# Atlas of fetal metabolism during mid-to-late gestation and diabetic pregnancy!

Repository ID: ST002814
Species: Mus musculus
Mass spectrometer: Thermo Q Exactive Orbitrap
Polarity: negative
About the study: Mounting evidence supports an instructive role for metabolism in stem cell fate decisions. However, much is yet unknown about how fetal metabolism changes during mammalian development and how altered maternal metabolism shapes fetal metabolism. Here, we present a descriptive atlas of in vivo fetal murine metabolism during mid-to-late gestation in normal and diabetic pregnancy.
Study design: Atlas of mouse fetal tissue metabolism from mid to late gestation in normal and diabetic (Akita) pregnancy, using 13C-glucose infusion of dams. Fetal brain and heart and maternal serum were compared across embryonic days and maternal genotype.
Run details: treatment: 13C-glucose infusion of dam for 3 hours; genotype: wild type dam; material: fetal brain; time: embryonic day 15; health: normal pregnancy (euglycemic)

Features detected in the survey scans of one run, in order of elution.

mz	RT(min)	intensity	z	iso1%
142.9943	4.62	2.7e4	-	-
136.0057	4.62	2.7e4	-	-
300.1186	4.62	2.4e4	-	-
231.0972	4.62	2.1e4	-	-
205.0890	4.62	2.1e4	-	-
339.1212	4.62	1.6e4	-	-
158.1169	4.67	1.9e5	1	20
264.1077	4.67	1.9e5	1	18
176.0548	4.67	1.6e5	1	22
130.0458	4.67	7.9e4	-	-
130.0907	4.67	6.1e4	-	-
179.0650	4.67	5.1e4	-	-
132.0899	4.67	3.4e4	-	-
131.0826	4.67	3.2e4	-	-
184.8926	4.67	3.1e4	-	-
130.0961	4.67	2.5e4	-	-
350.0961	4.67	2.4e4	-	-
272.1071	4.67	2.0e4	-	-
130.0129	4.67	2.0e4	-	-
253.0487	4.72	1.1e5	-	-
158.0182	4.72	1.1e5	-	-
348.0894	4.72	6.4e4	-	-
184.9663	4.72	5.9e4	-	-
266.1144	4.72	5.8e4	-	-
301.9991	4.72	4.5e4	-	-
130.1048	4.72	3.9e4	-	-
184.0965	4.72	3.8e4	-	-
189.0865	4.72	3.4e4	-	-
130.0924	4.72	2.5e4	-	-
418.1812	4.72	2.5e4	-	-
250.0667	4.72	2.2e4	-	-
256.0582	4.72	1.9e4	-	-
131.0081	4.72	1.9e4	-	-
128.0175	4.72	1.9e4	-	-
144.9737	4.78	7.9e4	-	-
390.1319	4.78	4.5e4	-	-
127.0496	4.78	4.1e4	-	-
182.9735	4.78	3.9e4	-	-
284.0811	4.78	3.8e4	-	-
280.0847	4.78	2.7e4	-	-
114.0284	4.78	2.4e4	-	-
388.0981	4.78	2.2e4	-	-
153.0289	4.78	2.0e4	-	-
286.0894	4.78	2.0e4	-	-
248.0399	4.78	1.9e4	-	-
390.1137	4.83	2.0e5	1	22
248.0763	4.83	1.9e5	-	-
195.0428	4.83	1.7e5	1	14
342.1210	4.83	1.0e5	-	-
146.0628	4.83	9.7e4	-	-
130.1018	4.83	7.1e4	-	-
244.0304	4.83	6.1e4	-	-
148.0611	4.83	5.1e4	-	-
198.0531	4.83	4.9e4	-	-
319.0753	4.83	4.7e4	-	-
100.0388	4.83	3.8e4	-	-
147.9940	4.83	3.1e4	-	-
209.0398	4.83	2.8e4	-	-
159.0216	4.83	2.3e4	-	-
231.0221	4.83	2.2e4	-	-
170.0807	4.83	2.1e4	-	-
359.1301	4.83	1.8e4	-	-
186.0754	4.83	1.8e4	-	-
272.0175	4.83	1.7e4	-	-
138.9858	4.83	1.6e4	-	-
126.0180	4.88	2.0e5	1	8
150.0378	4.88	1.9e5	-	-
322.0072	4.88	1.6e5	-	-
74.0232	4.88	1.4e5	-	-
98.0231	4.88	9.3e4	-	-
182.0112	4.88	7.9e4	-	-
188.0348	4.88	6.3e4	-	-
139.0131	4.88	5.6e4	-	-
148.0895	4.88	4.4e4	-	-
148.0220	4.88	3.7e4	-	-
148.0361	4.88	3.7e4	-	-
283.1320	4.88	3.6e4	-	-
232.0247	4.88	3.1e4	-	-
147.0413	4.88	3.1e4	-	-
265.1217	4.88	2.9e4	-	-
296.0720	4.88	2.6e4	-	-
166.1095	4.88	2.4e4	-	-
337.0866	4.88	2.4e4	-	-
236.0220	4.88	2.3e4	-	-
210.0429	4.88	2.2e4	-	-
84.0438	4.88	2.1e4	-	-
95.0234	4.88	2.0e4	-	-
227.0911	4.88	2.0e4	-	-
244.1177	4.88	1.9e4	-	-
82.0282	4.88	1.8e4	-	-
229.0703	4.88	1.3e4	-	-
146.0647	4.94	8.3e4	-	-
293.0978	4.94	6.3e4	-	-
146.0503	4.94	5.7e4	-	-
145.9969	4.94	5.1e4	-	-
104.0337	4.94	5.0e4	-	-
168.0262	4.94	4.5e4	-	-
134.0806	4.94	2.3e4	-	-
325.1124	4.94	2.1e4	-	-
120.0366	4.94	2.0e4	-	-
143.0445	4.94	1.8e4	-	-
317.0992	4.94	1.8e4	-	-
137.0228	4.94	1.6e4	-	-
320.0095	4.99	1.3e5	-	-
182.9365	4.99	1.2e5	-	-
126.9033	4.99	6.1e4	-	-
146.0388	4.99	5.5e4	-	-
209.0223	4.99	4.4e4	-	-
406.1964	4.99	3.7e4	-	-
320.0607	4.99	3.6e4	-	-
134.0264	4.99	3.1e4	-	-
219.0970	4.99	2.6e4	-	-
357.1322	4.99	2.5e4	-	-
241.0371	4.99	2.5e4	-	-
94.9912	4.99	2.4e4	-	-
146.0520	4.99	2.2e4	-	-
380.1292	4.99	2.1e4	-	-
225.0631	5.04	2.1e5	1	11
320.1599	5.04	1.3e5	-	-
206.0760	5.04	5.6e4	-	-
369.0591	5.04	5.2e4	-	-
124.9743	5.04	3.5e4	-	-
299.0066	5.04	2.4e4	-	-
392.1233	5.04	1.8e4	-	-
436.1503	5.04	1.7e4	-	-
216.0976	5.04	1.6e4	-	-
414.1686	5.09	1.2e5	1	22
298.9551	5.09	8.4e4	-	-
225.0539	5.09	6.7e4	-	-
180.0320	5.09	5.0e4	-	-
404.1657	5.09	4.0e4	-	-
265.0559	5.09	3.6e4	-	-
182.0554	5.09	3.1e4	-	-
185.0203	5.09	2.8e4	-	-
377.0461	5.09	2.5e4	-	-
116.0489	5.09	2.4e4	-	-
336.0774	5.09	2.2e4	-	-
316.1151	5.09	2.2e4	-	-
407.1704	5.09	1.7e4	-	-
142.0646	5.09	1.4e4	-	-
259.1288	5.15	1.2e5	-	-
136.0387	5.15	1.1e5	-	-
155.0445	5.15	1.0e5	-	-
389.0834	5.15	8.8e4	-	-
99.0070	5.15	8.4e4	-	-
198.9604	5.15	7.3e4	-	-
338.0714	5.15	5.9e4	-	-
346.0892	5.15	5.9e4	-	-
403.1102	5.15	4.7e4	-	-
230.1022	5.15	2.9e4	-	-
94.9890	5.15	2.8e4	-	-
448.1204	5.15	2.8e4	-	-
347.0167	5.15	2.7e4	-	-
433.1207	5.15	2.6e4	-	-
203.0478	5.15	2.6e4	-	-
78.9570	5.15	2.0e4	-	-
199.0131	5.15	1.9e4	-	-
204.0785	5.15	1.8e4	-	-
437.1670	5.15	1.8e4	-	-
368.0710	5.15	1.7e4	-	-
242.0421	5.15	1.5e4	-	-
137.9849	5.15	1.3e4	-	-
380.9870	5.20	8.2e4	-	-
425.1077	5.20	7.7e4	-	-
315.0014	5.20	6.8e4	-	-
225.0326	5.20	6.4e4	1	26
293.1131	5.20	6.3e4	-	-
80.9727	5.20	5.3e4	-	-
325.0345	5.20	4.8e4	-	-
422.1415	5.20	2.8e4	-	-
467.1157	5.20	2.1e4	-	-
137.0339	5.20	2.1e4	-	-
77.0129	5.20	1.8e4	-	-
224.0363	5.20	1.7e4	-	-
141.0652	5.20	1.6e4	-	-
114.9347	5.20	1.3e4	-	-
410.1236	5.25	2.1e5	-	-
421.0627	5.25	1.8e5	-	-
303.0100	5.25	1.6e5	-	-
157.0238	5.25	1.2e5	-	-
192.0318	5.25	1.1e5	1	12
198.9631	5.25	9.4e4	-	-
317.0167	5.25	7.9e4	-	-
390.0786	5.25	6.0e4	-	-
265.0084	5.25	5.7e4	-	-
302.0138	5.25	5.0e4	-	-
420.1257	5.25	4.8e4	-	-
450.9780	5.25	4.4e4	-	-
261.0111	5.25	3.9e4	-	-
199.0485	5.25	3.8e4	-	-
159.0305	5.25	3.8e4	-	-
407.0664	5.25	3.2e4	-	-
236.9921	5.25	3.1e4	-	-
184.9514	5.25	3.1e4	-	-
199.0744	5.25	3.0e4	-	-
443.0445	5.25	2.9e4	-	-
621.1066	5.25	2.9e4	-	-
199.0593	5.25	2.1e4	-	-
429.0483	5.25	1.8e4	-	-
381.0657	5.25	1.7e4	-	-
197.9563	5.25	1.7e4	-	-
199.0180	5.25	1.6e4	-	-
145.0602	5.25	1.4e4	-	-
199.0044	5.30	1.3e5	-	-
182.9345	5.30	1.1e5	-	-
158.0272	5.30	6.4e4	-	-
199.1126	5.30	6.3e4	-	-
199.0439	5.30	5.7e4	-	-
388.0795	5.30	3.9e4	-	-
113.0339	5.30	3.8e4	-	-
399.0493	5.30	3.0e4	-	-
199.0512	5.30	2.1e4	-	-
610.1674	5.30	1.9e4	-	-
121.0490	5.30	1.9e4	-	-
305.0003	5.30	1.7e4	-	-
373.1001	5.30	1.7e4	-	-
411.0290	5.30	1.7e4	-	-
99.0069	5.36	1.6e5	-	-
381.0293	5.36	1.0e5	-	-
391.0310	5.36	8.6e4	-	-
371.9727	5.36	8.5e4	-	-
199.0696	5.36	5.9e4	-	-
363.0727	5.36	4.5e4	-	-
261.0047	5.36	4.4e4	-	-
413.0446	5.36	4.2e4	-	-
402.1056	5.36	3.4e4	-	-
450.9459	5.36	2.9e4	-	-
217.0145	5.36	2.8e4	-	-
127.0748	5.36	2.4e4	-	-
390.0345	5.36	2.3e4	-	-
464.1028	5.36	2.3e4	-	-
414.1240	5.36	2.1e4	-	-
156.1013	5.36	1.5e4	-	-
129.9986	5.36	1.5e4	-	-
171.0647	5.41	2.1e5	1	10
293.9959	5.41	1.3e5	-	-
191.0462	5.41	1.3e5	-	-
264.0590	5.41	1.0e5	-	-
191.0869	5.41	1.0e5	-	-
191.0273	5.41	9.3e4	-	-
191.0091	5.41	8.6e4	-	-
191.0110	5.41	7.6e4	-	-
110.0343	5.41	7.3e4	-	-
442.1213	5.41	7.1e4	-	-
129.0330	5.41	6.6e4	-	-
364.9831	5.41	5.8e4	-	-
222.0968	5.41	5.7e4	-	-
190.9499	5.41	5.6e4	-	-
129.0570	5.41	5.1e4	-	-
191.0536	5.41	3.7e4	-	-
191.0068	5.41	3.4e4	-	-
363.1046	5.41	3.3e4	-	-
243.0740	5.41	3.0e4	-	-
159.0310	5.41	2.7e4	-	-
191.0374	5.41	2.7e4	-	-
129.0369	5.41	2.6e4	-	-
279.0974	5.41	2.5e4	-	-
275.0009	5.41	1.8e4	-	-
349.0508	5.41	1.8e4	-	-
127.0384	5.41	1.7e4	-	-
160.0340	5.41	1.4e4	-	-
443.1051	5.46	1.5e5	1	17
146.0805	5.46	1.5e5	-	-
435.0872	5.46	9.9e4	1	21
365.0344	5.46	5.9e4	-	-
128.9786	5.46	5.7e4	-	-
213.0002	5.46	5.0e4	-	-
351.0694	5.46	4.9e4	-	-
453.1640	5.46	4.9e4	-	-
214.0816	5.46	4.0e4	-	-
129.0127	5.46	3.4e4	-	-
433.1917	5.46	3.2e4	-	-
182.9299	5.46	2.8e4	-	-
326.0591	5.46	2.6e4	-	-
94.9543	5.46	2.2e4	-	-
245.0870	5.46	2.1e4	-	-
242.0353	5.46	1.9e4	-	-
158.0443	5.46	1.7e4	-	-
150.0215	5.46	1.7e4	-	-
392.1655	5.46	1.7e4	-	-
393.1150	5.46	1.4e4	-	-
232.0813	5.46	1.3e4	-	-
376.1166	5.51	1.3e5	1	15
187.0959	5.51	8.0e4	-	-
191.0895	5.51	6.6e4	-	-
116.0560	5.51	5.6e4	-	-
191.0252	5.51	5.3e4	-	-
412.1077	5.51	3.5e4	-	-
116.1032	5.51	3.3e4	-	-
129.0225	5.51	3.2e4	-	-
166.0282	5.51	3.0e4	-	-
94.9686	5.51	2.9e4	-	-
109.0390	5.51	2.2e4	-	-
171.0397	5.51	1.9e4	-	-
250.9851	5.51	1.7e4	-	-
152.5331	5.51	1.7e4	-	-
247.0934	5.51	1.6e4	-	-
216.0976	5.51	1.3e4	-	-
152.9941	5.57	2.1e5	-	-
190.9910	5.57	9.0e4	-	-
191.0492	5.57	8.3e4	-	-
129.0026	5.57	5.1e4	-	-
171.0760	5.57	4.7e4	-	-
343.0515	5.57	4.4e4	-	-
304.0513	5.57	3.2e4	-	-
433.1207	5.57	3.0e4	-	-
210.0791	5.57	2.8e4	-	-
166.0302	5.57	2.5e4	-	-
191.0418	5.57	1.9e4	-	-
475.1455	5.57	1.8e4	-	-
306.0565	5.57	1.4e4	-	-
317.0974	5.62	9.2e4	-	-
207.0496	5.62	7.5e4	-	-
265.0431	5.62	4.0e4	-	-
148.0612	5.62	3.5e4	-	-
116.0658	5.62	3.2e4	-	-
454.1479	5.62	2.2e4	-	-
165.9957	5.62	2.2e4	-	-
480.1372	5.62	2.1e4	-	-
223.0267	5.62	2.0e4	-	-
184.9680	5.62	1.9e4	-	-
296.9890	5.62	1.8e4	-	-
208.0686	5.62	1.8e4	-	-
336.1188	5.62	1.6e4	-	-
308.0974	5.62	1.6e4	-	-
327.0431	5.62	1.3e4	-	-
150.0404	5.67	1.5e5	-	-
184.9664	5.67	5.6e4	-	-
116.0833	5.67	5.1e4	-	-
192.0864	5.67	2.8e4	-	-
188.9378	5.67	2.6e4	-	-
455.0951	5.67	2.4e4	-	-
210.0593	5.67	2.3e4	-	-
239.5654	5.67	2.2e4	-	-
202.0708	5.67	2.1e4	-	-
172.0225	5.67	1.8e4	-	-
290.0279	5.67	1.7e4	-	-
140.9764	5.67	1.7e4	-	-
74.9922	5.67	1.5e4	-	-
94.9758	5.67	1.5e4	-	-
312.0092	5.67	1.3e4	-	-
182.9907	5.73	1.1e5	-	-
233.0765	5.73	1.0e5	-	-
784.1465	5.73	6.8e4	1	36
302.1343	5.73	4.0e4	-	-
194.9043	5.73	3.6e4	-	-
298.9121	5.73	3.3e4	-	-
391.5694	5.73	3.1e4	-	-
174.9531	5.73	2.6e4	-	-
220.9349	5.73	2.1e4	-	-
215.0459	5.73	2.0e4	-	-
254.0693	5.73	1.6e4	-	-
149.0438	5.78	1.3e5	-	-
206.0654	5.78	1.2e5	1	18
165.0752	5.78	8.0e4	-	-
143.0445	5.78	4.5e4	-	-
232.9232	5.78	4.3e4	-	-
209.0754	5.78	3.5e4	-	-
240.0533	5.78	3.2e4	-	-
297.0448	5.78	2.7e4	-	-
342.0413	5.78	2.6e4	-	-
296.0722	5.78	2.2e4	-	-
250.0557	5.78	2.0e4	-	-
272.0175	5.78	1.8e4	-	-
194.9386	5.78	1.5e4	-	-
140.9846	5.83	2.3e5	-	-
196.0270	5.83	1.1e5	-	-
145.0601	5.83	5.4e4	-	-
218.0292	5.83	4.8e4	-	-
154.9456	5.83	4.7e4	-	-
173.9560	5.83	4.1e4	-	-
205.0812	5.83	3.3e4	-	-
288.0201	5.83	3.2e4	-	-
154.0469	5.83	3.0e4	-	-
253.0300	5.83	2.9e4	-	-
127.9973	5.83	2.7e4	-	-
179.0335	5.83	2.4e4	-	-
134.9714	5.83	2.4e4	-	-
343.0617	5.83	2.3e4	-	-
238.0294	5.83	2.2e4	-	-
360.1035	5.83	2.2e4	-	-
172.0451	5.83	2.1e4	-	-
283.0770	5.83	1.9e4	-	-
244.1177	5.83	1.6e4	-	-
342.1325	5.83	1.5e4	-	-
133.0319	5.83	1.5e4	-	-
131.0445	5.88	1.6e5	-	-
88.0388	5.88	1.5e5	-	-
187.1072	5.88	1.1e5	-	-
114.0408	5.88	1.0e5	-	-
114.0862	5.88	8.7e4	-	-
236.0035	5.88	8.7e4	-	-
222.0427	5.88	5.7e4	-	-
234.0605	5.88	5.1e4	-	-
235.9522	5.88	4.0e4	-	-
305.0099	5.88	3.9e4	-	-
390.9795	5.88	3.7e4	-	-
305.0612	5.88	3.7e4	-	-
232.0636	5.88	3.7e4	-	-
292.0460	5.88	3.6e4	-	-
